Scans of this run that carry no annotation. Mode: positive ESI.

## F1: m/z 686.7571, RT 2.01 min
Mid-size peaks: 677.753; 678.749; 664.748; 678.252; 664.263; 656.734; 648.231; 633.736; 662.751; 663.759; 647.744; 621.221; 665.254; 671.240; 640.751; 98.059; 621.323; 671.756; 534.239; 646.736; 679.326; 663.243; 74.063; 645.243; 671.272; 551.697; 584.239; 639.746; 655.757; 668.743; 584.215; 676.334; 658.253; 391.125; 633.248 | Big peaks: 686.760

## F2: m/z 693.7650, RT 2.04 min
Small peaks: 663.246; 657.250; 670.255; 663.750; 656.744; 670.759; 649.742; 672.754; 679.762; 653.745; 654.238; 676.250; 686.264; 330.134; 675.755; 649.245; 648.747; 558.234; 626.739; 648.242; 416.157; 641.237; 640.738; 632.729; 657.758; 461.179; 671.259 | Mid-size peaks: 684.760; 685.259; 671.752; 679.261; 678.764; 685.758; 672.250; 662.745 | Big peaks: 693.765

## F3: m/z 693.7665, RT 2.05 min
Small peaks: 662.747; 679.765; 657.253; 672.755; 656.750; 663.745; 416.155; 657.752; 686.261; 647.744; 98.060; 654.241; 600.249; 648.238; 673.258; 670.759; 330.133; 558.229; 626.230; 664.255; 670.256; 461.181; 676.254; 669.755; 649.743; 640.739; 675.757 | Mid-size peaks: 684.759; 685.260; 678.761; 671.753; 672.254; 685.760; 679.263; 663.248 | Big peaks: 693.766

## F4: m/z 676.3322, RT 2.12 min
Small peaks: 670.288; 597.817; 136.075; 644.819; 544.269; 645.325; 602.812 | Mid-size peaks: 612.815; 667.826; 668.325; 613.315 | Big peaks: 676.334; 611.812; 612.314; 667.326

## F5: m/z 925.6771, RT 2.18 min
Small peaks: 697.348 | Mid-size peaks: 693.769; 685.259; 685.759; 695.760; 663.238; 693.267; 667.308; 705.748; 667.802; 672.245; 687.263; 686.254; 684.259; 673.246; 683.213; 649.207; 668.300; 696.855 | Big peaks: 694.258; 694.758; 695.259

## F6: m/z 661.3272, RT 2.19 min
Small peaks: 129.101; 652.323; 167.117; 136.075; 602.298; 185.127; 645.813; 630.316; 98.059; 647.328; 404.189; 637.794; 639.319; 635.311; 630.812; 647.836; 653.811; 324.166; 551.771; 646.816; 611.816; 650.802; 654.317; 167.080; 175.107; 612.318; 84.082; 616.805; 114.057; 628.293; 597.316; 481.243 | Mid-size peaks: 652.825; 659.309 | Big peaks: 661.328; 659.806

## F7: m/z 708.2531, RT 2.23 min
Mid-size peaks: 700.251; 287.089; 678.253; 646.736; 668.247; 687.263; 269.079; 256.072; 664.248; 656.244; 668.737; 655.242; 274.080; 426.124; 685.751; 690.246; 700.750; 324.094; 705.750; 685.251; 655.740; 664.745; 690.743; 640.745; 647.238; 698.258; 98.059; 609.721; 662.754 | Big peaks: 699.747; 699.248; 677.252; 677.758; 686.260; 708.256; 686.759

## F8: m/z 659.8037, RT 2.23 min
Small peaks: 345.147; 588.814; 113.071; 621.303 | Mid-size peaks: 167.117; 647.824; 652.815; 652.323; 129.102; 639.316; 647.332; 136.075; 594.289; 84.081; 628.793; 645.809; 159.078; 630.813; 653.322; 622.284; 625.319; 98.056; 441.194; 611.815; 153.100; 643.803; 610.300; 650.802; 611.310; 551.768; 593.294; 318.139; 114.054; 651.298; 653.814 | Big peaks: 659.804

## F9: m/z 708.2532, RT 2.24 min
Mid-size peaks: 269.078; 678.257; 700.248; 700.759; 256.072; 342.112; 656.250; 687.259; 663.250; 668.759; 616.218; 664.242; 646.234; 668.251; 690.752; 668.726; 641.234; 676.254; 538.183; 395.122; 608.183; 270.082; 504.192; 672.264; 655.742; 685.255; 668.228 | Big peaks: 699.249; 677.250; 699.748; 686.255; 708.251; 686.761; 655.240; 677.753; 287.090

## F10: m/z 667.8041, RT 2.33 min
Small peaks: 636.782; 645.783; 645.302; 654.308; 113.071; 167.118; 159.076; 84.043; 608.283; 114.054; 417.136; 86.059; 423.179; 653.813; 658.309; 409.679; 185.130; 423.674; 646.290; 84.082; 545.247; 507.736; 633.275; 641.276; 660.305; 416.153; 129.100; 353.150; 549.238; 632.292; 267.134; 653.315; 371.186 | Mid-size peaks: 659.300; 658.802 | Big peaks: 667.804

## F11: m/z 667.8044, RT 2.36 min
Small peaks: 167.116; 659.316; 646.291; 653.313; 558.242; 654.318; 645.797; 114.053; 129.101; 652.798; 548.746; 186.120; 646.790; 623.808; 330.149; 204.080; 185.093; 636.296; 660.299; 600.773; 644.800; 650.294; 423.185; 650.794; 354.657; 543.746; 603.283; 74.059; 594.266; 84.081; 608.760; 609.283 | Mid-size peaks: 658.803; 658.299; 653.807 | Big peaks: 667.804

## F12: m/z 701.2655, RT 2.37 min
Small peaks: 634.758; 549.207; 677.859; 615.251; 659.273; 538.231; 443.188; 529.718; 355.109 | Mid-size peaks: 686.263; 685.262; 692.257; 679.255; 686.764; 671.247; 115.040; 638.768; 664.754; 489.688; 687.256; 668.731; 152.057; 311.172; 639.278; 685.742; 622.298; 680.257; 156.081; 211.143; 591.205; 693.253; 361.056; 639.241; 389.151; 652.310 | Big peaks: 701.268

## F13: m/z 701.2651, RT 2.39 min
Mid-size peaks: 244.129; 685.254; 664.751; 692.261; 693.788; 670.743; 254.079; 659.270; 619.732; 306.091; 648.238; 671.747; 689.282; 638.273; 665.752; 677.258; 689.771; 345.133; 638.772; 670.255; 573.226; 597.222; 694.290; 683.752; 685.756; 286.178; 673.545; 657.729; 617.239; 687.267; 230.117; 449.124; 692.853; 676.750 | Big peaks: 701.267; 679.254

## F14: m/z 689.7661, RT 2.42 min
Mid-size peaks: 680.258; 667.747; 679.770; 680.768; 687.823; 328.095; 167.116; 667.259; 663.246; 672.241; 681.767; 620.254; 659.252; 662.740; 674.778; 84.081; 666.761; 681.826; 668.258; 616.733; 646.240; 201.090; 585.214; 636.812; 682.757; 365.102; 536.205; 653.740; 680.305; 74.062; 681.266; 687.521; 635.741; 682.251; 621.231 | Big peaks: 689.764

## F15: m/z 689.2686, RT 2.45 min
Small peaks: 649.737; 462.196; 479.697; 638.236; 680.752 | Mid-size peaks: 680.261; 667.759; 668.250; 679.784; 675.272; 679.313; 681.753; 658.751; 74.059; 649.244; 201.089; 603.728; 680.789; 413.236; 676.254; 658.245; 648.236; 668.741; 657.246; 665.263; 84.080; 657.773; 681.231; 595.216; 654.233; 674.315; 130.085; 590.720; 682.258; 659.745 | Big peaks: 689.267

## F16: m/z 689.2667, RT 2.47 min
Mid-size peaks: 680.760; 667.742; 668.257; 658.247; 679.277; 665.256; 658.750; 674.260; 615.238; 636.258; 547.729; 156.079; 185.092; 667.252; 521.203; 663.238; 682.245; 459.117; 668.757; 84.079; 672.752; 675.776; 659.252; 681.268; 314.167; 685.253; 154.103; 655.275; 591.226; 556.193; 129.106; 601.733; 440.144; 686.810 | Big peaks: 689.267; 680.263

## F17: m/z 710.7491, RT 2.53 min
Small peaks: 165.070; 558.242; 673.229 | Mid-size peaks: 701.745; 696.747; 680.731; 702.235; 697.242; 213.126; 701.247; 703.237; 84.079; 687.240; 698.244; 679.228; 692.739; 659.211; 674.231; 697.731; 688.731; 702.732; 551.316; 699.733; 444.156; 651.726; 600.252; 629.196; 204.077; 673.740; 594.700; 674.732; 679.729 | Big peaks: 710.746; 695.742; 695.242; 696.246

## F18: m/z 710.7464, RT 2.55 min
Mid-size peaks: 697.237; 702.240; 702.748; 643.209; 703.734; 675.732; 697.745; 688.231; 213.123; 657.716; 687.234; 673.224; 689.256; 679.234; 667.207; 658.228; 84.079; 690.231; 673.723; 672.729; 619.715; 668.716; 163.063; 639.204; 555.226; 357.124; 648.716; 661.225; 679.731 | Big peaks: 710.746; 695.243; 696.241; 695.746; 701.737; 701.239; 696.740

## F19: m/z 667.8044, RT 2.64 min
Small peaks: 628.269; 646.308; 645.789; 131.083; 145.058; 662.292; 650.787; 283.086; 322.157; 609.253; 636.797; 658.298; 587.284; 526.238; 418.148; 110.072; 475.228; 546.330; 665.971; 617.804; 392.179; 630.264; 631.280; 637.275; 625.159 | Mid-size peaks: 658.799; 659.300; 659.792; 114.052; 409.678; 636.294; 136.077; 628.296; 653.801; 529.234 | Big peaks: 667.803

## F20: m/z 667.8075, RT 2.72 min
Small peaks: 330.131 | Mid-size peaks: 658.806; 659.300; 178.080; 129.109; 84.081; 157.099; 549.237; 215.139; 617.798; 636.304; 645.298; 653.827; 130.084; 417.159; 635.313; 265.118; 152.059; 185.130; 228.132; 215.103; 617.281; 635.812; 646.301; 653.311; 114.054; 145.048; 555.310; 558.224; 569.261; 597.285; 343.167; 487.234; 577.239; 588.765 | Big peaks: 667.808

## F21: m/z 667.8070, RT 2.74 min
Small peaks: 183.147; 84.082; 617.795; 458.113; 175.109; 203.103; 645.300; 113.068; 653.809; 659.317; 413.228; 214.126; 389.807; 507.233; 660.297; 186.123; 84.046; 661.912; 453.198; 653.275; 592.652; 339.058; 167.120; 301.121; 317.172; 213.123; 641.289 | Mid-size peaks: 622.784; 658.305; 129.101; 646.291; 151.088; 248.124; 99.044; 423.182 | Big peaks: 667.808

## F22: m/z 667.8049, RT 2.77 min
Small peaks: 506.888; 594.280; 652.756; 169.099; 375.670; 620.269; 214.159; 520.223; 626.290; 642.276 | Mid-size peaks: 86.095; 213.122; 653.812; 167.118; 614.289; 84.044; 417.148; 653.295; 658.317; 330.174; 215.141; 114.054; 659.805; 279.137; 169.131; 595.272; 170.077; 596.797; 637.298; 649.791; 129.101; 427.689; 511.236; 623.779; 425.172 | Big peaks: 667.806

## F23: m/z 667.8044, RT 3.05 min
Small peaks: 466.732; 663.702; 602.743; 615.506; 398.222; 440.258; 634.806; 654.806; 87.063; 113.024; 181.132; 645.783; 526.538 | Mid-size peaks: 167.116; 84.082; 86.058; 162.093; 659.314; 86.096; 658.797; 113.073; 594.763; 557.755; 581.311; 72.080; 585.265; 580.939; 599.596; 407.220; 641.274; 129.066; 444.740; 502.231; 522.241; 659.483 | Big peaks: 667.805

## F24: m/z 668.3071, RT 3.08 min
Mid-size peaks: 658.306; 129.100; 645.782; 104.051; 84.080; 167.115; 658.814; 658.787; 566.757; 187.143; 169.098; 555.313; 558.235; 242.153; 659.805; 650.288; 420.252; 659.299; 159.090; 261.154; 212.105; 74.058; 325.187; 531.193; 269.123; 628.768; 659.033; 606.260; 423.184; 541.728; 389.126; 666.016; 96.077; 478.884; 628.278 | Big peaks: 668.305

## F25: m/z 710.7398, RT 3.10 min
Mid-size peaks: 696.242; 702.236; 695.235; 673.720; 697.741; 698.743; 701.739; 702.734; 701.239; 674.726; 651.709; 687.238; 233.123; 681.722; 703.242; 679.734; 84.080; 674.241; 429.128; 261.124; 652.713; 684.942; 666.222; 703.732; 703.762; 521.166; 676.213; 649.865; 704.731; 624.210; 704.236; 668.220 | Big peaks: 710.741; 695.738; 697.232; 696.736

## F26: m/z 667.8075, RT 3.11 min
Small peaks: 463.136; 476.207; 387.004; 600.766; 353.656; 423.680; 647.309; 550.306 | Mid-size peaks: 659.294; 229.157; 658.304; 308.208; 167.119; 150.138; 653.799; 113.069; 645.792; 515.750; 627.776; 280.134; 129.102; 653.291; 636.799; 224.134; 154.054; 346.159; 517.228; 608.767; 212.106; 245.136; 299.101; 458.259; 654.305; 627.815; 438.691 | Big peaks: 667.804

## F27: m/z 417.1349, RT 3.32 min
Small peaks: 172.112; 252.081; 130.068; 323.271; 180.077; 235.120 | Mid-size peaks: 98.060; 210.079; 206.046; 289.009; 194.049; 124.076; 123.010; 139.085; 243.081; 128.104; 243.133; 213.099 | Big peaks: 211.086; 207.056; 212.093; 417.136

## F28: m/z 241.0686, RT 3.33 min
Mid-size peaks: 116.986; 140.002; 158.996; 126.975; 118.924 | Big peaks: 98.975

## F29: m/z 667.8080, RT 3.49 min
Mid-size peaks: 658.810; 584.221; 84.080; 658.302; 659.803; 558.246; 654.305; 586.264; 152.116; 359.201; 648.299; 212.126; 414.756; 280.130; 514.221; 659.309; 584.498; 598.354; 86.100; 615.152; 475.242; 650.329; 372.181; 606.278; 608.276; 651.878; 427.719; 485.801; 544.750; 645.314; 163.065; 286.146; 433.059; 538.203; 548.733 | Big peaks: 667.806

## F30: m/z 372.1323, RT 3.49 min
Small peaks: 105.067; 130.065; 162.971; 235.124; 170.079; 182.013; 213.067; 216.097 | Mid-size peaks: 212.089; 126.060; 182.086; 120.079; 159.091; 187.090; 124.013; 183.153; 125.090; 213.163; 229.085; 176.077; 75.062; 178.103; 214.028; 244.880; 252.093; 113.024; 172.076; 280.165; 340.103; 85.083; 247.939; 272.997; 280.134 | Big peaks: 211.086; 210.078; 372.134

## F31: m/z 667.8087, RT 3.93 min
Mid-size peaks: 86.095; 659.301; 658.808; 645.803; 272.165; 645.292; 353.655; 210.074; 650.805; 501.090; 420.854; 561.962; 316.170; 340.118; 444.164; 487.235; 133.088; 559.242; 497.719; 72.081; 410.181; 608.575; 70.063; 227.097; 556.757; 574.508; 662.658; 174.135; 586.761; 587.314; 609.306; 166.085; 283.114; 344.659; 446.217 | Big peaks: 667.807

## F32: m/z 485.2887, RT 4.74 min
Small peaks: 228.147; 431.304; 201.161; 318.211; 200.149; 251.151 | Mid-size peaks: 319.244; 430.294; 338.257; 470.287; 158.082; 320.243; 199.147; 209.132; 468.247; 76.038; 213.163; 211.147; 295.240; 229.158; 241.159; 241.196; 223.147; 187.144; 414.285 | Big peaks: 412.285; 337.251; 413.283; 227.142

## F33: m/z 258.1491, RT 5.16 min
Small peaks: 196.070; 102.968; 132.043; 188.076; 132.973; 164.967; 209.907; 92.062; 91.049; 240.137; 161.033 | Mid-size peaks: 158.059; 172.076; 175.061; 185.082; 199.094; 162.056; 144.043; 130.067; 183.068; 155.974; 158.996; 186.054; 146.060; 212.106; 145.051; 160.084; 116.988; 213.109; 210.089; 200.102 | Big peaks: 258.149; 98.975; 184.075; 198.091; 159.067

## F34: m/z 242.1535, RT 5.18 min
Small peaks: 99.981 | Mid-size peaks: 172.074; 160.075; 185.083; 186.090; 173.081; 116.984; 100.972 | Big peaks: 159.068; 98.975; 242.154; 184.076

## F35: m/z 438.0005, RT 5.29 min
Small peaks: 332.983; 288.971; 64.977; 166.087; 255.144; 101.058; 272.001; 234.976; 124.935 | Mid-size peaks: 290.010; 291.008; 274.991; 334.992; 299.997; 273.989; 232.955; 301.015; 352.000; 146.057; 150.974; 287.019; 290.136; 82.063; 313.205; 197.066; 259.174 | Big peaks: 289.009; 333.984

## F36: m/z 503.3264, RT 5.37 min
Mid-size peaks: 245.174; 261.167; 242.154 | Big peaks: 244.170; 260.164

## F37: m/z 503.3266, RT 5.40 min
Mid-size peaks: 261.168; 245.173; 242.152 | Big peaks: 244.169; 260.164

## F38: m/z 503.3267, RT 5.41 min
Mid-size peaks: 245.172; 261.168; 242.154 | Big peaks: 244.169; 260.164

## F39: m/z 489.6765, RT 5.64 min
Small peaks: 280.065; 298.076 | Mid-size peaks: 328.101; 268.096; 489.678; 334.116; 305.080; 343.118; 314.087; 370.095 | Big peaks: 333.111; 342.117; 319.096

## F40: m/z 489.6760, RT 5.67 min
Small peaks: 280.063; 370.095 | Mid-size peaks: 268.095; 314.086; 489.676; 305.080; 334.114; 343.121; 269.098 | Big peaks: 333.111; 342.116; 319.095; 328.100

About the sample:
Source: Pseudomonas aeruginosa
MS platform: impact
Preparation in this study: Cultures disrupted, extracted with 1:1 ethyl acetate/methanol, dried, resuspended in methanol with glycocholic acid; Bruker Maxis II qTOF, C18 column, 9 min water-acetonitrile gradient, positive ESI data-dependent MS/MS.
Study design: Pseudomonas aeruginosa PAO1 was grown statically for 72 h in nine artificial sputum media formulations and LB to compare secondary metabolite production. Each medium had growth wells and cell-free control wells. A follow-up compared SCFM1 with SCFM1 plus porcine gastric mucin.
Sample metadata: porcine gastric mucin: none; setting: static 24-well plate, 37 C; time: 72 h; medium: SCFM1 artificial sputum medium; strain: PAO1
Dataset: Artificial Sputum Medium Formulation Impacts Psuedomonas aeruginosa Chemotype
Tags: artificial sputum medium, ASM, Biofilm
Repository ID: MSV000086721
